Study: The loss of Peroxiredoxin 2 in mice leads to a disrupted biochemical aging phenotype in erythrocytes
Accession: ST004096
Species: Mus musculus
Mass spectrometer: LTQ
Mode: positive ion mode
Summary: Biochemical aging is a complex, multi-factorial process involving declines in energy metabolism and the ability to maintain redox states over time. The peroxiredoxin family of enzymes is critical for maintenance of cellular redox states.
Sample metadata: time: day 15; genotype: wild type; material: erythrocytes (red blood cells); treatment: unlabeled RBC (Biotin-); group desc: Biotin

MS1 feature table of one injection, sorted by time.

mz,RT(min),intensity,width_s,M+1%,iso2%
256.2,1.09,3.5e4,2,-,-
356.9,1.09,2.2e4,2,-,-
192.1,1.09,2.1e4,2,-,-
276.0,1.09,1.8e4,2,-,-
257.2,1.09,1.4e4,2,-,-
221.9,1.10,2.9e4,4,-,-
694.8,1.10,2.7e4,1,-,-
158.2,1.10,2.0e4,2,-,-
370.3,1.10,1.4e4,4,-,-
385.8,1.10,1.3e4,2,-,-
267.2,1.10,1.2e4,3,-,-
279.9,1.11,4.0e4,2,20,-
247.1,1.11,2.5e4,2,-,-
108.2,1.11,2.1e4,3,-,-
219.2,1.11,1.7e4,3,-,-
231.0,1.11,1.4e4,3,-,-
109.1,1.11,1.2e4,2,-,-
268.0,1.11,1.2e4,2,-,-
175.1,1.12,5.8e4,2,-,-
394.4,1.12,4.3e4,6,-,-
191.1,1.12,3.1e4,3,-,-
579.5,1.12,1.5e4,2,-,-
325.3,1.12,1.5e4,9,33,-
225.1,1.12,1.4e4,26,-,-
341.9,1.12,1.1e4,2,-,-
265.0,1.12,1.1e4,2,-,-
303.1,1.13,4.9e4,3,-,-
608.4,1.13,2.4e4,2,-,-
259.0,1.13,2.1e4,2,-,-
403.8,1.13,1.8e4,2,-,-
336.9,1.13,1.6e4,3,-,-
287.0,1.13,1.3e4,2,-,-
402.7,1.13,1.2e4,3,-,-
322.2,1.13,1.2e4,2,-,-
213.0,1.13,4.3e4,3,-,-
548.0,1.13,1.9e4,3,-,-
392.3,1.13,1.6e4,3,-,-
327.2,1.13,1.1e4,2,-,-
301.8,1.14,2.3e4,2,-,-
365.1,1.14,1.4e4,2,-,-
212.3,1.15,2.2e4,1,-,-
229.2,1.15,6.3e4,2,-,-
215.2,1.15,2.2e4,2,-,-
921.3,1.16,8.9e4,1,-,-
323.6,1.16,1.5e4,4,-,-
646.3,1.16,1.1e4,1,-,-
251.1,1.17,4.6e4,2,-,-
924.9,1.17,2.4e4,2,-,-
516.7,1.17,1.9e4,2,-,-
330.0,1.17,1.6e4,5,-,-
113.2,1.17,1.5e4,9,-,-
392.0,1.17,1.4e4,1,-,-
364.1,1.17,1.3e4,1,-,-
292.2,1.17,5.9e4,2,19,-
290.2,1.17,2.0e4,3,22,-
259.0,1.18,2.3e4,1,-,-
178.1,1.20,2.1e4,11,-,-
214.0,1.20,1.2e4,4,-,-
224.0,1.21,1.8e4,11,-,-
744.0,1.21,1.7e4,7,35,-
205.1,1.22,3.2e4,10,-,-
223.1,1.22,2.4e4,12,-,-
349.0,1.24,3.3e4,3,-,-
412.2,1.24,1.8e4,2,-,-
404.2,1.25,7.6e4,2,29,8
247.1,1.25,1.8e4,3,-,-
383.1,1.25,6.8e4,2,23,13
141.2,1.25,1.5e4,17,-,-
354.1,1.25,1.3e4,3,-,-
248.2,1.26,9.4e4,2,20,-
210.0,1.26,5.6e4,5,26,-
193.0,1.26,2.2e4,5,-,-
382.3,1.26,1.1e4,3,-,-
246.1,1.27,1.1e4,12,-,-
121.1,1.27,3.3e4,7,-,-
344.1,1.27,2.8e4,2,34,-
209.2,1.28,2.3e4,9,-,-
291.1,1.28,1.7e4,4,-,-
160.1,1.28,1.6e4,4,-,-
366.1,1.28,1.1e4,2,-,-
234.0,1.29,2.8e4,10,-,-
276.1,1.30,5.1e4,2,20,19
238.0,1.30,1.1e4,3,-,-
290.1,1.30,6.0e4,3,-,-
360.2,1.30,5.0e4,2,19,-
145.1,1.30,5.0e4,3,-,-
470.1,1.30,2.8e4,3,24,22
206.1,1.30,1.4e4,4,-,-
313.0,1.30,1.2e4,15,-,-
195.9,1.31,6.0e4,9,-,-
279.0,1.31,4.4e4,3,-,-
234.9,1.31,2.8e4,2,-,-
556.2,1.31,2.2e4,2,21,-
242.2,1.31,1.8e4,5,-,-
236.0,1.31,1.2e4,4,-,-
394.5,1.32,5.9e4,4,-,-
259.1,1.32,1.9e4,2,-,-
258.1,1.32,1.2e4,3,-,-
248.1,1.32,4.7e4,2,-,-
424.2,1.32,2.9e4,2,21,-
274.1,1.32,1.4e4,4,-,-
219.1,1.32,1.2e4,8,-,-
698.2,1.32,1.2e4,1,-,-
216.2,1.33,1.3e4,2,-,-
198.0,1.34,5.6e4,2,-,-
292.0,1.34,4.6e4,2,-,-
276.1,1.34,2.5e4,2,-,-
117.1,1.34,2.9e4,4,-,-
401.4,1.34,2.6e4,1,39,20
262.2,1.34,2.4e4,1,-,-
431.8,1.34,2.1e4,3,-,-
392.1,1.34,1.6e4,3,-,-
413.8,1.34,1.2e4,4,-,-
386.2,1.34,1.2e4,2,-,-
340.0,1.34,1.2e4,2,-,-
704.8,1.35,7.1e4,2,-,-
371.0,1.35,6.0e4,2,-,-
333.7,1.35,5.6e4,2,-,-
355.1,1.35,4.3e4,2,17,26
370.3,1.35,3.3e4,2,-,-
816.9,1.35,3.0e4,2,-,-
366.0,1.35,2.1e4,2,27,26
462.9,1.35,2.1e4,2,-,-
264.0,1.35,2.0e4,3,-,-
672.3,1.35,1.4e4,2,-,-
414.8,1.35,1.2e4,1,-,-
320.1,1.36,3.8e4,2,20,-
400.2,1.36,3.7e4,2,-,-
579.9,1.36,3.3e4,2,46,-
337.0,1.36,2.3e4,3,-,-
666.1,1.36,2.0e4,2,41,-
651.3,1.36,1.6e4,2,25,-
398.9,1.36,1.5e4,2,-,-
312.0,1.36,1.2e4,2,-,-
359.3,1.36,6.3e4,2,-,-
314.2,1.36,1.9e4,3,-,-
234.1,1.37,3.4e4,9,-,-
288.1,1.37,1.5e4,3,-,-
241.2,1.38,5.5e4,7,-,-
224.0,1.38,1.8e4,10,-,-
280.1,1.38,1.6e4,3,-,-
160.1,1.38,1.2e4,9,-,-
260.1,1.38,1.1e4,4,-,-
544.2,1.39,2.9e4,3,-,-
388.0,1.39,1.9e4,3,-,-
262.1,1.39,4.8e4,2,-,-
233.2,1.39,1.6e4,5,-,-
389.2,1.39,1.1e4,2,-,-
397.1,1.40,4.1e4,5,15,10
394.5,1.41,6.5e4,3,-,-
238.1,1.41,5.1e4,1,24,-
126.1,1.41,4.4e4,2,-,-
226.1,1.41,1.4e4,4,-,-
328.2,1.41,1.4e4,6,-,-
278.4,1.41,1.3e4,4,-,-
232.1,1.42,1.6e4,4,-,-
366.2,1.43,2.1e4,2,-,-
247.1,1.43,1.2e4,2,-,-
288.1,1.43,1.1e4,3,-,-
176.1,1.44,1.7e4,7,-,-
152.1,1.44,4.9e4,9,-,-
329.3,1.44,1.2e4,4,-,-
165.0,1.45,2.2e4,9,-,-
411.0,1.45,1.8e4,8,-,-
268.1,1.45,1.4e4,2,-,-
134.2,1.46,1.5e4,9,-,-
409.2,1.47,1.5e4,3,-,-
207.1,1.47,1.8e4,8,-,-
365.1,1.47,1.4e4,3,-,-
330.0,1.47,1.3e4,2,-,-
256.2,1.47,1.1e4,7,-,-
177.1,1.48,7.9e4,2,-,-
168.1,1.48,5.5e4,9,-,-
121.1,1.48,4.3e4,8,-,-
180.2,1.48,3.4e4,20,-,-
178.1,1.48,2.2e4,9,-,-
221.0,1.48,1.1e4,4,-,-
195.9,1.49,7.8e4,9,-,-
197.0,1.49,2.7e4,9,-,-
336.2,1.49,1.1e4,2,-,-
261.2,1.50,1.4e4,2,-,-
157.1,1.50,3.9e4,26,-,-
315.0,1.50,1.7e4,3,-,-
366.2,1.50,1.6e4,4,-,-
297.1,1.50,1.4e4,2,-,-
367.1,1.50,1.2e4,2,-,-
372.7,1.50,1.2e4,2,-,-
380.1,1.50,1.1e4,3,-,-
394.4,1.51,6.2e4,3,-,-
528.3,1.51,4.1e4,3,-,-
285.0,1.51,2.5e4,2,-,-
291.0,1.51,2.4e4,3,-,-
302.6,1.51,2.1e4,3,-,-
805.5,1.51,1.4e4,3,-,-
321.3,1.51,1.2e4,2,-,-
415.4,1.51,1.1e4,2,-,-
265.1,1.51,1.1e4,2,-,-
331.1,1.51,1.1e4,6,-,-
120.2,1.51,1.1e4,10,-,-
266.0,1.52,3.2e4,2,-,-
